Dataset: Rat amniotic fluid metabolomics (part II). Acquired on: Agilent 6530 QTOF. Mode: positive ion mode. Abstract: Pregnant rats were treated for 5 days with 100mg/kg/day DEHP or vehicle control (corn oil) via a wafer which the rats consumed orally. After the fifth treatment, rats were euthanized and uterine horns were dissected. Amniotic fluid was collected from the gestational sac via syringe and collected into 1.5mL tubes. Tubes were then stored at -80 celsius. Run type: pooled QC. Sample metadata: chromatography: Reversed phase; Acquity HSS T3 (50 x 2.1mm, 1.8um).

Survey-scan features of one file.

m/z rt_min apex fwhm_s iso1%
349.251 22.43 2.7e3 5 -
299.253 22.43 2.6e3 3 -
394.758 22.43 2.6e3 4 -
366.195 22.43 2.5e3 3 -
469.314 22.44 8.5e3 3 -
273.181 22.44 7.4e3 2 -
328.160 22.44 7.0e3 3 -
175.113 22.44 6.8e3 4 20
324.164 22.44 5.8e3 4 -
371.191 22.44 5.8e3 3 -
299.190 22.44 4.9e3 4 -
324.243 22.44 4.2e3 3 -
335.152 22.44 3.6e3 7 -
287.677 22.44 3.2e3 3 -
397.121 22.44 2.4e3 4 -
292.215 22.44 2.3e3 3 -
451.258 22.45 2.4e3 5 -
427.281 22.45 2.0e3 5 -
238.626 22.46 1.1e4 3 -
209.120 22.46 7.8e3 4 -
439.291 22.46 4.8e3 6 -
460.281 22.46 4.0e3 3 -
375.298 22.46 3.4e3 6 -
314.651 22.46 2.7e3 3 -
582.545 22.46 2.4e3 4 -
382.269 22.46 2.4e3 4 -
196.577 22.46 2.0e3 2 -
197.120 22.47 8.1e3 3 -
463.264 22.47 6.3e3 15 27
510.358 22.47 5.8e3 4 38
359.258 22.47 4.0e3 13 -
274.656 22.48 6.5e3 3 34
532.340 22.48 5.3e3 3 -
169.991 22.48 2.3e3 4 -
479.343 22.48 2.2e3 4 -
497.354 22.48 2.1e3 3 -
168.122 22.48 4.2e3 4 -
325.231 22.48 2.9e3 4 -
341.184 22.49 7.8e3 3 25
303.236 22.49 6.9e3 3 -
679.419 22.49 6.3e3 3 -
494.566 22.49 4.5e3 3 43
443.329 22.49 3.8e3 4 -
181.623 22.49 3.5e3 8 -
161.110 22.49 2.3e3 10 -
608.563 22.49 2.1e3 3 -
382.261 22.49 2.0e3 3 -
455.311 22.49 1.9e3 5 -
504.343 22.50 7.4e3 3 -
412.295 22.50 4.1e3 3 -
168.016 22.50 2.4e3 27 -
636.419 22.50 2.3e3 5 -
227.146 22.50 2.1e3 4 -
353.705 22.50 1.9e3 4 -
317.182 22.51 8.1e3 3 -
293.664 22.51 5.7e3 4 -
159.093 22.51 3.3e3 4 -
463.763 22.51 3.2e3 13 -
292.260 22.51 3.0e3 2 -
294.171 22.51 2.5e3 3 -
440.311 22.51 2.3e3 3 -
426.224 22.51 2.3e3 4 -
295.202 22.51 2.0e3 6 -
112.987 22.51 2.0e3 12 -
269.642 22.51 1.9e3 3 -
354.410 22.52 1.1e4 3 32
283.263 22.52 6.6e3 6 23
307.257 22.52 5.7e3 6 -
548.372 22.52 4.8e3 4 -
144.978 22.52 4.6e3 12 -
570.352 22.52 3.3e3 4 -
505.336 22.52 2.9e3 3 -
549.365 22.52 2.4e3 4 -
634.576 22.52 2.1e3 3 -
353.265 22.53 9.0e3 3 -
377.312 22.53 6.4e3 3 -
538.518 22.53 3.3e3 3 -
352.695 22.53 2.9e3 2 -
211.933 22.53 2.4e3 34 -
666.431 22.53 2.0e3 4 -
505.736 22.53 1.9e3 11 -
185.990 22.53 4.8e3 33 -
469.303 22.53 3.9e3 4 -
354.331 22.53 3.2e3 3 -
97.972 22.53 2.3e3 6 -
117.959 22.53 2.0e3 12 -
203.053 22.53 1.9e3 15 -
453.277 22.54 7.2e3 3 -
413.273 22.54 5.0e3 5 -
100.962 22.54 2.1e3 29 -
464.313 22.55 9.1e3 3 -
251.635 22.55 6.0e3 3 -
186.118 22.55 5.3e3 16 29
182.978 22.55 4.5e3 10 -
348.287 22.55 4.4e3 4 -
427.387 22.55 3.4e3 2 -
309.216 22.56 4.6e3 8 -
366.258 22.56 2.3e3 5 -
282.664 22.56 2.2e3 2 -
290.648 22.56 2.1e3 4 -
57.070 22.56 2.0e3 14 -
352.181 22.57 1.1e4 3 -
334.208 22.57 1.0e4 3 -
704.447 22.57 7.3e3 4 39
672.422 22.57 5.4e3 4 44
311.159 22.57 5.1e3 3 28
354.178 22.57 4.5e3 4 -
361.221 22.57 4.0e3 4 -
427.282 22.57 4.0e3 4 -
627.533 22.57 3.2e3 28 -
295.197 22.57 2.7e3 6 -
167.607 22.57 2.0e3 2 -
305.020 22.57 2.0e3 29 -
360.710 22.58 9.5e3 4 -
650.441 22.58 8.5e3 4 44
363.282 22.58 2.2e3 3 -
357.241 22.58 7.9e3 4 -
344.697 22.58 2.7e3 5 -
593.364 22.58 2.2e3 2 -
395.259 22.58 2.0e3 7 -
318.226 22.58 2.0e3 3 -
381.213 22.59 1.1e4 5 32
663.466 22.59 1.0e4 3 40
508.377 22.59 9.6e3 3 -
707.491 22.59 7.0e3 3 44
530.357 22.59 5.6e3 3 -
431.281 22.59 5.1e3 5 -
340.199 22.59 4.9e3 4 -
281.245 22.59 3.7e3 4 -
161.608 22.59 3.5e3 5 -
475.310 22.59 2.8e3 3 -
227.144 22.59 2.4e3 17 -
795.542 22.59 2.3e3 3 -
296.206 22.59 2.3e3 4 -
281.180 22.60 1.1e4 6 -
181.130 22.60 1.0e4 5 26
273.666 22.60 8.3e3 3 -
205.633 22.60 8.3e3 3 -
318.672 22.60 7.8e3 3 -
662.609 22.60 7.2e3 4 58
598.388 22.60 6.5e3 3 39
751.517 22.60 3.8e3 3 -
624.591 22.60 2.9e3 4 53
556.340 22.60 2.9e3 4 -
327.336 22.60 2.8e3 4 -
387.253 22.60 2.7e3 3 -
385.243 22.60 2.6e3 3 -
563.550 22.60 2.2e3 4 -
297.648 22.60 2.2e3 3 -
485.318 22.60 2.0e3 5 -
437.301 22.60 1.9e3 5 -
359.264 22.61 2.3e3 6 -
439.310 22.61 2.0e3 4 -
379.283 22.62 6.7e3 3 36
403.283 22.62 6.3e3 7 -
214.141 22.62 3.6e3 16 -
320.240 22.62 3.3e3 5 -
127.976 22.63 5.2e3 7 -
573.325 22.63 3.5e3 4 -
169.990 22.63 3.1e3 6 -
393.291 22.63 1.9e3 7 -
144.975 22.63 4.0e3 4 -
311.164 22.64 8.7e3 4 52
422.299 22.64 7.4e3 3 -
323.640 22.64 7.2e3 3 -
454.808 22.64 6.0e3 3 -
97.973 22.64 2.0e3 10 -
104.107 22.65 1.0e4 3 -
291.648 22.65 6.7e3 3 -
562.332 22.65 6.2e3 3 -
614.344 22.65 6.2e3 2 -
604.315 22.65 6.2e3 3 47
552.332 22.65 5.2e3 2 59
312.162 22.65 4.3e3 3 -
448.299 22.65 4.1e3 4 -
554.337 22.65 3.9e3 2 -
289.648 22.65 3.5e3 3 -
596.371 22.65 3.4e3 4 45
730.465 22.65 2.8e3 3 55
421.751 22.65 2.2e3 2 -
676.427 22.66 5.1e3 2 -
908.530 22.66 3.0e3 2 -
574.383 22.66 2.2e3 3 -
424.760 22.67 9.3e3 2 58
628.875 22.67 7.7e3 2 -
890.558 22.67 7.0e3 2 -
896.576 22.67 5.4e3 2 -
690.462 22.67 3.5e3 4 63
622.403 22.67 2.7e3 3 -
724.939 22.67 1.9e3 3 -
311.234 22.68 7.1e3 2 -
424.172 22.68 6.7e3 3 -
185.107 22.68 5.4e3 2 -
909.546 22.68 4.3e3 26 69
464.312 22.68 4.2e3 3 -
369.297 22.68 4.1e3 3 -
389.172 22.68 4.1e3 3 -
425.167 22.68 4.0e3 2 -
346.278 22.68 3.3e3 2 -
701.465 22.68 2.5e3 2 -
521.360 22.68 2.3e3 4 -
402.330 22.68 2.2e3 3 -
478.184 22.68 2.2e3 2 -
245.084 22.68 2.1e3 3 -
129.046 22.68 2.0e3 4 -
211.026 22.68 2.0e3 2 -
149.060 22.68 2.0e3 3 -
559.390 22.68 2.0e3 10 -
698.440 22.68 1.9e3 6 -
433.782 22.68 8.8e3 3 62
723.476 22.68 4.6e3 2 -
410.193 22.68 2.3e3 3 -
199.166 22.68 2.3e3 2 -
221.150 22.68 2.3e3 5 -
443.125 22.68 2.2e3 3 -
711.405 22.68 2.1e3 2 70
198.127 22.69 6.8e3 4 -
350.237 22.69 5.1e3 4 -
336.257 22.69 4.4e3 3 -
144.065 22.69 3.7e3 4 -
561.409 22.69 3.6e3 3 -
359.170 22.69 3.5e3 2 -
130.054 22.69 3.5e3 4 -
345.227 22.69 3.3e3 3 -
400.173 22.69 3.0e3 2 -
443.309 22.69 2.3e3 5 -
489.351 22.69 2.2e3 5 -
736.420 22.69 2.1e3 5 -
652.628 22.69 2.0e3 4 -
623.433 22.70 9.8e3 2 -
363.286 22.70 5.9e3 3 -
327.225 22.70 4.9e3 4 -
323.242 22.70 4.2e3 2 -
127.982 22.70 4.1e3 2 -
453.322 22.70 3.9e3 5 -
677.471 22.70 2.3e3 2 -
515.348 22.70 2.0e3 10 -
180.614 22.71 8.0e3 3 39
455.314 22.71 7.2e3 3 34
599.435 22.71 5.2e3 2 -
183.620 22.71 4.8e3 3 -
497.346 22.71 4.4e3 4 -
281.245 22.71 4.4e3 4 -
160.611 22.71 3.9e3 4 -
303.225 22.71 3.4e3 3 -
421.783 22.71 2.3e3 2 -
281.182 22.71 2.1e3 3 -
550.384 22.72 3.2e3 4 -
295.192 22.72 2.8e3 2 -
181.124 22.72 2.8e3 4 -
572.373 22.72 2.1e3 3 -
401.269 22.72 2.1e3 8 -
666.639 22.73 1.0e4 3 49
463.263 22.73 4.7e3 8 -
453.330 22.73 3.4e3 2 -
485.360 22.74 1.1e4 3 36
430.301 22.74 3.7e3 4 -
323.248 22.74 3.6e3 3 -
227.145 22.74 3.3e3 4 30
359.263 22.74 3.1e3 6 -
504.326 22.74 3.0e3 3 51
278.182 22.74 3.0e3 3 -
505.236 22.74 2.8e3 3 55
319.679 22.74 2.7e3 3 -
463.757 22.74 2.4e3 3 -
308.198 22.74 2.2e3 5 -
765.532 22.75 4.9e3 3 55
438.288 22.75 4.7e3 5 -
416.278 22.75 4.6e3 2 -
214.918 22.75 3.8e3 7 -
460.302 22.75 3.6e3 4 54
146.957 22.75 3.4e3 25 -
92.474 22.75 2.2e3 5 -
721.507 22.76 8.7e3 3 45
809.560 22.76 3.1e3 3 53
425.256 22.76 2.7e3 4 -
273.256 22.76 2.4e3 3 -
607.377 22.76 2.2e3 3 -
475.308 22.76 2.0e3 5 -
193.126 22.77 8.0e3 7 28
186.119 22.77 5.5e3 7 30
519.336 22.77 2.0e3 8 -
561.401 22.77 1.9e3 3 -
351.258 22.78 1.1e4 4 -
466.332 22.78 6.2e3 3 -
286.253 22.78 4.1e3 3 -
185.110 22.78 7.6e3 31 -
214.141 22.78 5.7e3 7 33
144.977 22.78 5.0e3 8 -
467.329 22.78 2.2e3 6 -
509.346 22.78 1.9e3 5 -
439.319 22.79 7.1e3 4 33
252.642 22.79 5.7e3 3 -
182.974 22.79 4.1e3 11 -
188.918 22.79 3.6e3 8 -
227.142 22.79 2.7e3 4 -
112.987 22.79 2.3e3 7 -
648.630 22.79 2.2e3 3 -
917.706 22.79 2.0e3 11 -
203.053 22.79 1.9e3 11 -
385.239 22.80 9.8e3 4 28
350.300 22.80 3.1e3 3 -
405.300 22.81 1.0e4 2 -
687.325 22.82 5.4e3 3 45
503.371 22.82 4.9e3 3 35
561.412 22.82 3.8e3 4 -
610.360 22.82 2.8e3 6 77
363.185 22.83 9.6e3 4 -
189.128 22.83 8.4e3 5 34
351.246 22.83 6.8e3 4 -
352.264 22.83 5.8e3 4 -
340.216 22.83 5.3e3 5 -
299.190 22.83 4.5e3 4 -
591.399 22.83 4.5e3 3 -
757.548 22.83 4.3e3 3 58
416.225 22.83 3.9e3 5 41
357.187 22.83 3.9e3 5 -
601.452 22.83 3.6e3 3 -
616.424 22.83 2.3e3 4 -
358.192 22.83 2.3e3 5 -
468.352 22.83 2.0e3 5 -
384.216 22.83 2.0e3 5 -
649.438 22.83 1.9e3 10 -
491.372 22.83 1.1e4 4 -
399.218 22.83 9.7e3 4 -
345.212 22.83 8.0e3 6 -
327.223 22.83 7.5e3 4 -
732.484 22.83 6.7e3 3 46
352.197 22.83 6.4e3 5 -
703.541 22.83 5.7e3 4 -
678.475 22.83 5.1e3 4 55
847.638 22.83 4.7e3 2 -
626.451 22.83 4.6e3 2 -
627.519 22.83 3.9e3 3 -
313.167 22.83 3.5e3 6 -
406.182 22.83 3.5e3 4 -
383.219 22.83 3.4e3 3 -
411.255 22.83 3.1e3 5 -
700.459 22.83 3.0e3 2 -
515.382 22.83 2.9e3 6 48
401.243 22.83 2.9e3 3 -
457.335 22.83 2.6e3 4 -
921.746 22.83 2.5e3 22 -
320.249 22.83 2.4e3 3 -
424.284 22.83 2.4e3 3 -
532.375 22.83 2.3e3 4 -
420.246 22.83 2.3e3 4 -
725.525 22.83 2.2e3 3 -
495.364 22.83 2.1e3 3 -
249.177 22.83 2.1e3 9 -
276.221 22.83 2.0e3 3 -
97.988 22.83 2.0e3 6 -
375.230 22.84 8.7e3 4 29
331.263 22.84 8.4e3 4 -
221.174 22.84 7.4e3 3 -
250.178 22.84 5.6e3 3 -
523.366 22.84 5.1e3 4 -
228.196 22.84 5.1e3 3 -
578.479 22.84 4.8e3 3 -
647.447 22.84 3.6e3 3 -
266.173 22.84 3.5e3 3 -
148.102 22.84 3.2e3 5 -
315.709 22.84 3.1e3 4 -
222.180 22.84 2.6e3 2 -
603.442 22.84 2.4e3 4 -
507.340 22.84 2.2e3 5 -
493.346 22.84 2.0e3 6 -
387.761 22.84 1.9e3 4 -
368.246 22.84 1.9e3 4 -
387.185 22.85 6.1e3 3 -
321.244 22.85 4.7e3 5 -
389.192 22.85 2.6e3 3 -
132.101 22.85 2.0e3 28 -
372.259 22.85 2.0e3 3 -
197.592 22.86 3.5e3 6 -
186.633 22.86 2.8e3 3 -
454.333 22.86 2.6e3 13 -
481.359 22.86 2.1e3 10 -
517.377 22.86 2.0e3 4 -
878.730 22.87 7.7e3 23 -
307.272 22.87 6.4e3 3 -
173.108 22.88 3.3e3 3 -
297.277 22.88 3.8e3 4 -
193.628 22.88 2.5e3 12 -
214.640 22.88 2.2e3 12 -
539.393 22.89 7.6e3 5 35
341.351 22.89 6.4e3 3 -
364.334 22.89 3.9e3 3 -
308.195 22.89 2.3e3 11 -
735.525 22.90 8.3e3 3 45
577.448 22.90 4.6e3 2 -
823.578 22.90 2.9e3 2 -
533.364 22.90 2.0e3 5 -
691.499 22.91 1.1e4 3 45
364.213 22.91 9.4e3 3 -
181.623 22.91 8.4e3 3 -
341.189 22.91 6.5e3 2 -
57.070 22.91 5.1e3 4 -
394.265 22.91 5.0e3 3 -
779.547 22.91 4.9e3 3 51
